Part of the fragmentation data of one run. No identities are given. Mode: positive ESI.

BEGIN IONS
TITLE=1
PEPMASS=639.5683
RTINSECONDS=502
237.2188 34
337.2872 29
349.2837 24
351.2938 23
365.3195 51
367.2919 26
383.3261 100
385.3075 46
387.3011 23
401.3345 55
END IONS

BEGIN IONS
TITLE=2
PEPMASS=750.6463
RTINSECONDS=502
240.0949 17
399.3221 16
413.3449 100
414.3517 33
426.3541 15
469.3569 15
523.4761 18
611.5031 22
712.5196 15
748.6241 20
END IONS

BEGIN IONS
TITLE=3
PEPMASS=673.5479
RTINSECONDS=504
359.3006 13
377.3146 23
378.2987 9
395.3244 19
535.4705 100
536.4698 10
559.4647 17
575.5124 8
656.5301 12
673.5491 57
END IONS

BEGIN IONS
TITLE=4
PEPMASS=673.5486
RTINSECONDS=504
377.3148 9
378.2993 8
395.3308 11
535.4701 100
536.4761 11
559.4644 18
560.4772 10
575.5041 10
656.5344 13
673.5516 79
END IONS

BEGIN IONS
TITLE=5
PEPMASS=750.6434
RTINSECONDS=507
412.3322 16
413.3461 100
414.3495 38
425.3639 12
469.3758 11
523.4710 11
524.0977 9
549.4830 11
611.4962 23
695.5374 15
END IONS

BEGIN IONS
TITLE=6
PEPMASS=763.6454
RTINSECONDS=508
413.3501 20
425.3470 53
426.3502 36
427.3611 36
439.3631 100
440.3741 23
453.3765 28
725.5426 67
726.5407 18
763.6442 25
END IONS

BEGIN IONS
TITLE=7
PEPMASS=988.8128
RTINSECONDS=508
206.1504 12
222.1787 8
236.1625 48
250.1789 100
251.1798 32
266.1758 24
267.1727 11
362.3158 14
603.4896 34
604.4899 18
END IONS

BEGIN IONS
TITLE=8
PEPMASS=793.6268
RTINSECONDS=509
192.1389 23
220.1656 20
221.1687 14
236.1663 43
250.1783 100
251.1802 22
266.1836 23
734.4846 42
735.4832 16
791.5356 14
END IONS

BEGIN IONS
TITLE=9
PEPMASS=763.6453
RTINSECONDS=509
184.0720 19
353.3204 15
413.3491 23
425.3483 62
426.3554 25
439.3624 100
440.3689 49
625.5236 13
725.5394 56
726.5450 27
END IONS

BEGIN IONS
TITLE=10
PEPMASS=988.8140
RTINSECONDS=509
192.1386 15
220.1642 17
221.1773 43
236.1635 48
250.1766 100
251.1815 13
266.1768 18
563.5023 13
576.5126 13
603.4958 18
END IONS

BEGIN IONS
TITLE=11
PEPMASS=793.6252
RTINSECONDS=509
250.1806 100
256.9528 19
261.1487 18
266.1724 22
429.2317 18
471.2398 19
523.4818 21
669.5197 27
734.4597 29
735.4821 51
END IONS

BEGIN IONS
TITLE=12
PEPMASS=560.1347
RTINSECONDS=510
224.0690 13
225.0602 18
226.0425 12
227.0391 21
302.0614 29
303.0599 11
356.0696 14
357.0703 16
359.0651 30
560.1316 100
END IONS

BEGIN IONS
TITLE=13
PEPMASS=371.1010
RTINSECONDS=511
266.9997 41
268.9810 55
269.9829 14
281.0516 12
283.0287 14
285.0099 100
286.0116 22
287.0151 13
299.0629 69
303.0231 33
END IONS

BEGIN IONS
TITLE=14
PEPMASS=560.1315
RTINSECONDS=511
225.0638 12
226.0439 12
227.0390 18
283.0509 15
287.0067 17
301.0578 16
302.0633 17
357.0707 14
358.0645 16
560.1320 100
END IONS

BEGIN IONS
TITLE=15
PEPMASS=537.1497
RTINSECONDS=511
223.0628 29
225.0423 69
266.9993 31
267.9989 18
281.0500 20
285.0094 100
286.0110 22
299.0613 73
355.0694 79
356.0752 35
END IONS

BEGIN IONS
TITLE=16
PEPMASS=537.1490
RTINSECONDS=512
223.0655 50
225.0452 47
267.0005 29
268.9795 21
281.0519 26
285.0090 89
299.0616 74
303.0186 22
355.0703 100
356.0706 40
END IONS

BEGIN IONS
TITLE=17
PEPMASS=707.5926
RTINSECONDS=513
375.3042 87
411.3212 79
429.3359 62
535.4685 43
549.4837 31
669.5167 61
670.5161 31
704.5530 100
705.5770 35
707.6002 94
END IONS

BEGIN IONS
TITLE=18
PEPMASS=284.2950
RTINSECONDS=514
200.2204 15
201.1995 4
212.1422 15
214.0595 11
282.3264 10
284.2974 100
END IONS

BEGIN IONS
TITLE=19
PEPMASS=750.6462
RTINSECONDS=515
401.3469 9
413.3486 100
414.3511 33
420.2834 9
439.3636 12
602.8819 8
611.5009 27
612.5060 15
695.5158 9
696.5379 10
END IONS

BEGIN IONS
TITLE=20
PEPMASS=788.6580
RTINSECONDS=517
184.0732 52
439.3647 55
440.3611 36
453.3774 100
454.3881 33
549.4853 22
550.4910 22
785.1538 17
786.1331 29
787.1458 16
END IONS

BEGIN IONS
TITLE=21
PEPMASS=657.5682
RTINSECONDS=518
253.2552 17
349.2837 22
353.3117 19
367.2891 27
371.2874 19
385.3065 100
399.3241 16
400.3274 17
403.3156 47
655.5594 47
END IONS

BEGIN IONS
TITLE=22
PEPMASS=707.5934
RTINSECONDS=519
375.3036 35
394.2943 25
411.3186 100
412.3258 22
549.4883 30
590.4877 23
669.5129 36
704.5623 49
705.5596 24
707.5895 37
END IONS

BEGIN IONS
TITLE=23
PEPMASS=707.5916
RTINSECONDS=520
375.3037 49
411.3240 93
429.3365 27
535.4791 57
549.4854 32
550.4868 32
590.4836 25
669.5142 51
704.5630 100
705.5643 26
END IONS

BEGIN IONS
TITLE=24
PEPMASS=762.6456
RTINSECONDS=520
184.0747 38
413.3416 15
425.3487 83
426.3592 14
427.3625 40
439.3641 100
440.3640 27
453.3786 24
725.5386 26
762.6347 23
END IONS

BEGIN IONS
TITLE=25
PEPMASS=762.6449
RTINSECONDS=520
184.0712 39
413.3446 24
425.3476 92
426.3535 12
427.3705 21
439.3634 100
440.3669 31
453.3791 33
725.5433 21
762.6340 25
END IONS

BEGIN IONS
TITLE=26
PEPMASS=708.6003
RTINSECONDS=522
375.2930 46
393.3083 40
411.3257 85
429.3348 63
535.4706 100
549.4788 66
571.4638 48
669.4471 51
669.5125 42
708.5919 71
END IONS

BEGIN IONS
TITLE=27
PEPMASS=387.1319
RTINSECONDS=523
215.9633 6
225.0376 8
247.0143 5
281.0491 42
283.0294 10
299.0609 100
300.0583 21
300.0904 9
323.1951 7
385.2241 10
END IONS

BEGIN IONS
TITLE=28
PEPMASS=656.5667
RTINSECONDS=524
333.2902 31
351.2957 30
352.2997 74
353.3032 100
369.3123 32
370.3122 60
371.3176 51
385.3050 69
403.3138 25
653.5684 32
END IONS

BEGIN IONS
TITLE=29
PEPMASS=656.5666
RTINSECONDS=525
237.2197 49
334.2919 53
349.2894 38
352.3005 52
353.3017 98
354.3022 47
369.3032 68
370.3124 100
371.3178 63
385.3058 63
END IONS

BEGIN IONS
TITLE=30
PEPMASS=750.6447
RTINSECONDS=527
184.0718 12
413.3471 100
414.3463 40
415.3146 12
415.3540 23
441.3854 17
565.5123 16
603.5121 14
611.5054 21
612.5078 16
END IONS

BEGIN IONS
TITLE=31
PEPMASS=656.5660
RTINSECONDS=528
334.2911 60
351.3018 80
352.3017 92
353.3063 100
354.2933 71
369.3138 79
370.3159 81
371.3172 61
385.3128 75
403.3130 57
END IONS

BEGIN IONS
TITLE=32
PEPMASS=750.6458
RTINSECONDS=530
184.0718 13
367.2757 15
413.3490 100
414.3459 25
439.3570 14
523.4615 17
549.4969 15
611.5070 17
747.6613 17
748.6221 9
END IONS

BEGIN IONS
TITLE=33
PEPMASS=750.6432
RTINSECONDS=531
413.3492 100
414.3511 22
427.3712 16
428.3707 9
469.3625 9
611.5028 12
747.6727 12
748.4944 9
748.6252 11
750.6396 17
END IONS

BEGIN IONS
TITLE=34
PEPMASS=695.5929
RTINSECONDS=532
299.2598 18
399.3224 29
417.3296 42
521.4606 17
523.4728 100
524.4715 57
550.4995 32
551.4923 92
693.6062 19
695.5920 45
END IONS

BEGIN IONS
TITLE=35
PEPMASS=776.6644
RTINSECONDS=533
203.1736 14
278.1945 16
353.3239 18
407.3294 15
422.3447 15
439.3622 100
440.3652 69
441.3760 33
576.5290 20
693.9949 22
END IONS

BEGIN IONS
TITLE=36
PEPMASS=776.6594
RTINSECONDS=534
263.0243 12
425.3361 14
439.3631 100
440.3654 35
441.3886 16
442.3824 17
453.3840 32
549.4860 18
575.4974 27
576.5190 18
END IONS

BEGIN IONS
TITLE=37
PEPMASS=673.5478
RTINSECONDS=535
359.3063 13
377.3177 82
378.3022 21
395.3215 28
397.3420 16
535.4731 39
559.4698 19
560.4706 12
575.4949 13
673.5503 100
END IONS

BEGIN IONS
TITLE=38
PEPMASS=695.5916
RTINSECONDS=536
299.2563 12
411.3261 15
417.3273 13
523.4702 100
524.4749 24
525.4763 10
550.4819 14
551.4951 39
552.4987 10
695.5889 12
END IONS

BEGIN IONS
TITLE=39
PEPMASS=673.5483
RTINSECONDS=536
377.3187 37
378.3045 30
385.3062 25
395.3310 31
397.3462 15
413.3374 17
535.4681 67
559.4695 37
670.5951 17
673.5483 100
END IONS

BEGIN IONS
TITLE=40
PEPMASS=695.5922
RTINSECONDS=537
299.2577 14
399.3291 17
411.3209 13
417.3304 18
523.4725 100
524.4771 34
550.4881 19
551.4948 52
693.5856 15
695.5895 29
END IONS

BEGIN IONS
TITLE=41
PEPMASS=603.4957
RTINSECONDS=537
177.1279 19
313.2728 11
325.2730 13
326.2859 13
327.2826 10
339.2833 8
347.2775 11
589.5013 8
601.5565 18
603.4968 100
END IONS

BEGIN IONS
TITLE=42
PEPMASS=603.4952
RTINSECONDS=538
264.1644 7
280.2324 6
291.2068 5
313.1780 7
326.2766 11
349.2011 7
351.2147 7
368.2782 6
433.1286 5
603.4958 100
END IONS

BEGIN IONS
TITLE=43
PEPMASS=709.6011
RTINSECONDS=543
299.2586 42
375.3024 38
411.3233 62
412.3274 39
429.3397 35
523.4678 100
524.4738 34
565.5097 93
566.5140 31
707.5918 66
END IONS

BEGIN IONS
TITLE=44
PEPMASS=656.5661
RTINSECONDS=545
334.3070 30
349.2836 41
351.3011 35
352.3039 100
370.3135 60
371.3176 48
385.3087 69
386.3110 45
399.3215 53
653.5754 50
END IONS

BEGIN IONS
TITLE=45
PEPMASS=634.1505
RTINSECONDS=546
224.0650 9
287.0060 9
300.0647 8
301.0604 9
355.0696 10
356.0693 14
357.0689 23
358.0685 17
361.0241 8
634.1500 100
END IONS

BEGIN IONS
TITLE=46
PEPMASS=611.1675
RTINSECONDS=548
225.0396 38
285.0061 83
286.0117 33
299.0598 34
303.0227 38
355.0708 100
356.0761 45
359.0298 64
371.1041 33
609.3369 47
END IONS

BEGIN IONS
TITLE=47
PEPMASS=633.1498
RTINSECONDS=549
286.0126 23
299.0627 19
300.0619 18
301.0623 14
355.0712 47
356.0682 18
357.0671 70
358.0671 19
361.0253 21
633.1494 100
END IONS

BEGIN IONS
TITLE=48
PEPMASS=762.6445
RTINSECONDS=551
184.0729 5
413.3485 8
425.3492 100
426.3507 35
427.3638 15
439.3646 47
440.3641 11
453.3792 45
454.3763 16
762.6463 26
END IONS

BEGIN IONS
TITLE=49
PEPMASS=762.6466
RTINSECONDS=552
184.0732 14
413.3506 7
425.3483 100
426.3524 24
427.3636 17
439.3662 32
440.3642 7
453.3808 38
454.3783 13
762.6415 16
END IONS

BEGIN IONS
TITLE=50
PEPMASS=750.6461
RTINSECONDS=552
371.3339 6
382.3218 6
413.3474 100
414.3512 32
427.3664 10
589.5195 12
611.4974 9
612.4981 9
748.4863 21
750.6405 8
END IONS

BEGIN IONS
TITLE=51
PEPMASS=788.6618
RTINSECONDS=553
184.0753 11
254.0468 5
439.3679 28
453.3791 100
454.3814 28
455.3818 9
549.4992 4
563.4985 5
786.6331 6
788.6700 13
END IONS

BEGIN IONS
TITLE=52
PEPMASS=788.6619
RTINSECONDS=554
184.0742 14
436.3471 7
439.3659 40
440.3651 9
453.3788 100
454.3819 32
455.3767 7
563.5116 9
785.1477 7
788.6722 13
END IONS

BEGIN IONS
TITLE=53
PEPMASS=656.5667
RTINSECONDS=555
333.2949 19
351.3011 44
352.3033 100
353.2906 73
370.3156 40
371.3121 26
385.3020 26
386.3104 17
403.3121 35
653.5651 18
END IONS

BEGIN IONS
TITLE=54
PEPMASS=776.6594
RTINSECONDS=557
299.0586 11
355.0610 11
425.3478 17
439.3639 100
440.3719 26
441.3784 15
453.3805 18
563.5090 16
774.5208 11
776.6601 13
END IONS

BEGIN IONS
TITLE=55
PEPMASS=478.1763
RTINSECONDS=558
221.0866 17
223.0658 33
225.0444 43
227.0235 23
239.0937 17
281.0496 22
285.0064 45
299.0636 100
300.0606 29
355.0638 24
END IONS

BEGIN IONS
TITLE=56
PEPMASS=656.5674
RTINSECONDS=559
351.3003 48
352.3022 100
353.3004 65
354.2916 75
354.3135 51
370.3167 69
371.3194 58
385.3015 39
561.4863 52
653.5719 49
END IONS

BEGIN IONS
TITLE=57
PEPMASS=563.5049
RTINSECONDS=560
240.1583 7
281.2977 14
282.2792 100
283.2856 14
294.2786 36
308.2915 23
309.3318 24
310.3112 63
327.3403 8
346.9756 8
END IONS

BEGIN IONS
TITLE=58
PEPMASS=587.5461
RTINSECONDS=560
211.1000 7
236.0522 6
241.1607 7
299.3282 8
340.1985 6
380.2936 7
498.3389 6
584.6089 7
585.5597 10
587.5435 100
END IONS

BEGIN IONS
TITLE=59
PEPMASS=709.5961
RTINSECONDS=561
375.3036 6
411.3219 8
412.3308 4
429.3306 6
523.4686 8
563.5021 18
564.5060 44
565.5097 100
566.5106 23
707.5934 7
END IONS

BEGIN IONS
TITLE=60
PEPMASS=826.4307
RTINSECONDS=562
248.0861 22
478.1448 26
482.1343 27
563.4998 100
589.5133 28
749.3807 37
766.3699 22
808.4204 25
823.4888 27
824.6842 24
END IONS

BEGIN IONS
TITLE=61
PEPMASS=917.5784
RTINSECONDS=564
551.2638 100
552.2709 66
553.2802 21
638.2737 7
639.2808 70
640.2878 24
641.2986 8
830.5790 15
831.5788 10
917.5801 53
END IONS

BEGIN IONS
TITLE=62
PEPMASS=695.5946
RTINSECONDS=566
300.2600 6
399.3226 8
417.3306 7
523.4720 100
524.4739 30
551.4960 10
597.5006 6
675.5962 6
693.6112 28
695.5966 20
END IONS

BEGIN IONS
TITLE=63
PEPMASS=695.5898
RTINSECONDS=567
299.2579 18
411.3192 7
413.3353 9
417.3467 10
523.4741 100
524.4738 36
525.4960 11
677.4695 9
693.6072 23
695.5918 24
END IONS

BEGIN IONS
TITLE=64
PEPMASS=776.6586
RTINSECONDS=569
184.0746 18
217.0552 10
227.1659 8
425.3448 17
439.3649 100
440.3710 22
441.3746 11
453.3773 11
615.3780 8
774.5109 34
END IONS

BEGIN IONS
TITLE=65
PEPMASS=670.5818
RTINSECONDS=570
349.2792 21
385.3035 100
386.3215 30
399.3253 26
403.3103 62
549.4866 26
575.5048 93
576.4958 31
667.5655 20
668.5612 20
END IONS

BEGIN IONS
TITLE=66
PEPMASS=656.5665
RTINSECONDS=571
334.2976 45
352.3036 100
353.3089 60
354.2956 47
369.3129 29
370.3149 76
385.3017 30
386.2999 31
397.3461 42
653.5844 40
END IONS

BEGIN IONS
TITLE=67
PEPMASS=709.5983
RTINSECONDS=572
239.2394 9
375.3003 8
411.3202 11
523.4744 14
524.4767 8
563.5004 16
564.5044 52
565.5085 100
566.5161 22
707.5972 10
END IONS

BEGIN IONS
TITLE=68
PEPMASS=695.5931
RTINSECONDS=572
221.1307 6
282.2861 7
299.2558 10
523.4703 100
524.4783 44
525.4796 11
551.4943 7
576.5049 6
597.4769 9
693.6093 16
END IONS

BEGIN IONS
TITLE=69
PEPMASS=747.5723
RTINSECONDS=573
184.0497 10
184.0754 15
413.3476 80
414.3500 11
563.5032 14
589.5159 9
635.4564 11
745.5645 17
745.6353 8
747.5731 100
END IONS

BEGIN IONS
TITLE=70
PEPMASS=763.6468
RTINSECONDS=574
184.0716 14
425.3496 100
426.3534 24
427.3600 17
439.3607 24
440.3780 11
453.3795 19
563.5050 14
761.6017 12
763.6454 29
END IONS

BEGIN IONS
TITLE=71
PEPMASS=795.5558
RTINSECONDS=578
184.0779 38
305.1936 22
361.1851 20
431.3337 20
523.4693 23
563.5056 31
589.5103 20
721.5162 54
793.5023 24
795.5511 100
END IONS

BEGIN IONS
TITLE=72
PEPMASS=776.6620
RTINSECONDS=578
184.0754 17
192.1791 10
226.0911 10
425.3468 15
439.3658 100
440.3723 24
441.3771 15
773.5898 13
774.5159 13
776.6541 11
END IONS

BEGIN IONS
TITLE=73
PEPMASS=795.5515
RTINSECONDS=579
184.0730 28
217.0297 10
303.9923 9
385.3143 11
523.4791 37
524.4703 10
563.4916 17
706.5369 15
721.5175 20
795.5590 100
END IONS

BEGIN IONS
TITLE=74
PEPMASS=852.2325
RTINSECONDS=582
223.0652 24
225.0415 28
281.0551 18
299.0597 37
355.0700 100
356.0707 47
359.0266 36
371.1025 20
429.0917 54
807.9958 30
END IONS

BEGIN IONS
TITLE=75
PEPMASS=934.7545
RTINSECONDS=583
283.2618 75
284.2651 10
285.2702 12
301.2180 9
309.2813 100
310.2823 35
535.4681 33
536.4752 19
932.6842 12
933.1880 39
END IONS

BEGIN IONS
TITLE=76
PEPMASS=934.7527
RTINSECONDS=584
283.2617 86
284.2639 33
309.2781 100
310.2815 18
535.4706 35
536.4741 18
549.5046 7
654.4667 7
931.6317 9
934.7458 9
END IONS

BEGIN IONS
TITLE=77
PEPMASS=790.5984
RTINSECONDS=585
223.0963 21
231.2090 14
267.1407 12
303.1208 17
311.2552 13
394.3307 13
453.3796 100
454.3857 30
455.3871 17
523.4677 36
END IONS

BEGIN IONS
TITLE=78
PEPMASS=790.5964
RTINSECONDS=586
203.1777 9
223.0989 20
246.0918 17
303.1267 13
313.1427 8
453.3795 100
454.3858 15
523.4797 18
575.5330 9
787.0314 14
END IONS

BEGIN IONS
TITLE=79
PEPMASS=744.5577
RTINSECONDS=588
184.0775 34
211.0611 71
221.0485 49
241.0699 71
257.0633 35
313.9344 31
492.2490 45
589.5237 100
604.5355 44
633.4305 41
END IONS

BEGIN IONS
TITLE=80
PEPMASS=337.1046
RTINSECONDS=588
218.8644 51
224.1256 100
226.1441 35
228.2314 81
233.1059 53
256.2570 50
257.2671 48
317.1502 37
319.1941 35
END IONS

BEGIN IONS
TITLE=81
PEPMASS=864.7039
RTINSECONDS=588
283.2628 100
284.2643 22
306.2815 6
354.2390 8
360.3337 7
420.3263 7
590.4564 6
602.4890 6
846.5433 6
864.7065 6
END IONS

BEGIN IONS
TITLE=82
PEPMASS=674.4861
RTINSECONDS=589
263.2381 16
359.3043 17
377.3171 40
378.3048 19
395.3260 72
396.3222 24
413.3337 19
535.4904 17
575.5066 100
576.5055 54
END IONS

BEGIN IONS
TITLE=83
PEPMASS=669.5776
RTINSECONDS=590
237.2204 32
367.2974 34
385.2992 38
403.3179 39
549.4865 92
550.4891 34
571.4682 37
575.5002 100
667.5771 35
669.5743 27
END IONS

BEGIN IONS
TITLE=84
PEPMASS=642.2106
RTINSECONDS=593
201.0292 28
223.0657 40
237.0807 100
238.0790 36
285.0094 83
299.0630 55
351.2996 34
355.0703 93
356.0762 33
359.0290 42
END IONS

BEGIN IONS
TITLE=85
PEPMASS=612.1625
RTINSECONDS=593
223.0629 63
225.0496 53
267.0004 36
281.0538 22
282.0502 25
299.0583 100
300.0625 36
301.0674 28
355.0724 74
609.3426 29
END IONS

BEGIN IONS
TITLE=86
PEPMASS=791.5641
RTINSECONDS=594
191.1842 31
268.1433 25
278.1585 22
387.2365 23
446.3026 24
453.3758 100
454.3842 47
523.4702 59
651.4605 23
789.6672 28
END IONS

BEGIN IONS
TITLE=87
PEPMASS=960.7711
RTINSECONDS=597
309.2792 100
310.2791 24
353.3109 4
354.3142 4
563.4944 5
960.7662 6
END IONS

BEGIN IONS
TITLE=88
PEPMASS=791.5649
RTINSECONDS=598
235.0909 18
281.1981 18
368.3491 22
453.3805 100
454.3847 32
523.4806 20
589.5151 18
759.5202 20
789.5410 19
789.6540 22
END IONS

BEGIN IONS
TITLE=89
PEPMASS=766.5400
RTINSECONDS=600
417.0399 17
425.3504 24
441.2350 24
603.5369 43
625.5162 61
691.5123 29
723.4924 23
724.4966 18
733.5240 25
766.5435 100
END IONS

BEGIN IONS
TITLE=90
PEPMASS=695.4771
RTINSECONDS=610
299.2569 9
453.2169 8
523.4704 100
524.4844 23
551.4976 14
552.5120 13
575.5078 20
576.5045 19
597.4882 24
693.6172 12
END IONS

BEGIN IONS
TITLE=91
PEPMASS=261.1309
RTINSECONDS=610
184.0976 27
189.1184 13
199.0721 15
208.0998 13
228.8966 14
261.1318 100
END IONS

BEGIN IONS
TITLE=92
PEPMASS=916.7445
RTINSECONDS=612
309.2776 100
310.2809 11
551.2739 4
552.2722 5
END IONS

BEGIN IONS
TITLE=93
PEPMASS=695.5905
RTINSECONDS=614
399.3182 25
523.4711 100
524.4695 45
551.5034 38
567.3464 16
575.4997 32
576.4979 12
577.5121 26
597.4854 35
677.4823 17
END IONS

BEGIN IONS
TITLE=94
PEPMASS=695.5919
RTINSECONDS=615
282.2781 17
299.2551 22
523.4698 100
524.4764 57
551.4945 19
575.5070 52
576.5025 35
597.4835 33
693.6071 26
695.5846 20
END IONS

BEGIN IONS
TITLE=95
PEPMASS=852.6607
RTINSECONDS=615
283.2582 17
284.2648 13
299.0571 9
309.2963 8
329.2835 10
477.2849 8
496.1516 8
788.5392 11
807.9974 18
852.6596 100
END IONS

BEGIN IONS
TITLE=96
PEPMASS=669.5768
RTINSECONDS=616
237.2202 28
368.2758 31
385.3045 24
403.3229 41
549.4875 79
550.4919 58
571.4761 43
575.5023 100
652.5523 33
669.5727 67
END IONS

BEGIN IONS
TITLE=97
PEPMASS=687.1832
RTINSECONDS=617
223.0641 55
225.0436 27
282.0505 19
285.0120 35
299.0607 100
300.0588 22
355.0689 79
356.0674 24
359.0272 33
575.5046 49
END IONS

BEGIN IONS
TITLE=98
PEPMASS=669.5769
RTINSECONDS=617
367.2954 27
385.3029 35
386.2924 45
403.3167 38
404.3142 32
549.4852 52
550.4919 75
571.4724 62
575.5035 100
669.5685 58
END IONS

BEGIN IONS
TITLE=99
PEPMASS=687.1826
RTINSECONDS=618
223.0643 49
281.0528 28
299.0635 72
300.0661 30
341.0169 33
355.0684 80
373.0809 40
429.0922 32
575.4973 100
576.5176 35
END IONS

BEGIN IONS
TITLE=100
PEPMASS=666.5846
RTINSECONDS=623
351.2979 21
352.2970 23
369.3094 22
403.3197 18
549.4851 100
550.4965 60
551.5026 20
565.5107 15
571.4680 30
666.5848 18
END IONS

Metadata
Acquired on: maXis
This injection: run type: blank; method: C18 reversed phase, ESI, maXis Q-TOF
Project: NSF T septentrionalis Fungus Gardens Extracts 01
